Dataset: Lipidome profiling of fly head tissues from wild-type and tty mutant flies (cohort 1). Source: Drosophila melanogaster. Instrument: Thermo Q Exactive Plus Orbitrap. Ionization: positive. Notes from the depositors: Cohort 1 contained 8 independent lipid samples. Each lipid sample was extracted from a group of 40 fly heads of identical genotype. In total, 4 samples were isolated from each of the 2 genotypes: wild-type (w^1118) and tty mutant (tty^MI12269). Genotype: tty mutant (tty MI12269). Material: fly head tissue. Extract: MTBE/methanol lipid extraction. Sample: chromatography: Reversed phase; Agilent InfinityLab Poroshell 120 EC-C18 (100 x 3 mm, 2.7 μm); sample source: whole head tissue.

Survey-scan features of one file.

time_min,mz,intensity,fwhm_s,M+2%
12.63,500.467,6.9e4,12,-
12.64,433.331,5.4e5,17,-
12.64,503.450,3.2e5,9,-
12.64,387.325,3.0e5,9,-
12.64,518.422,1.3e5,10,-
12.64,897.595,1.2e5,10,-
12.64,374.326,7.8e4,14,-
12.65,840.536,1.7e5,8,-
12.65,411.419,1.2e5,14,-
12.65,355.320,9.6e4,14,-
12.65,493.481,8.9e4,8,-
12.65,526.410,6.5e4,9,-
12.65,435.314,6.1e4,3,-
12.66,655.478,2.6e5,12,-
12.66,795.514,2.1e5,10,-
12.66,441.385,1.6e5,10,-
12.66,820.559,1.6e5,10,-
12.66,413.362,1.1e5,20,-
12.66,400.254,8.4e4,9,-
12.66,785.552,7.8e4,8,-
12.66,566.913,7.6e4,27,-
12.66,719.531,6.2e4,7,-
12.66,779.561,6.1e4,8,-
12.67,464.446,3.0e5,9,-
12.67,329.005,1.5e5,52,-
12.67,495.345,1.0e5,10,-
12.67,835.580,7.4e4,5,-
12.67,558.509,7.2e4,6,-
12.67,615.486,7.0e4,5,-
12.67,397.404,6.8e4,11,-
12.67,314.305,6.3e4,9,-
12.67,427.378,5.5e4,14,-
12.68,672.541,5.1e5,10,-
12.68,408.311,1.5e5,12,-
12.68,492.193,8.5e4,12,-
12.68,411.383,5.9e4,5,-
12.68,482.457,5.5e5,11,-
12.68,736.510,5.1e5,10,-
12.68,634.895,3.2e5,9,-
12.68,778.558,1.5e5,9,-
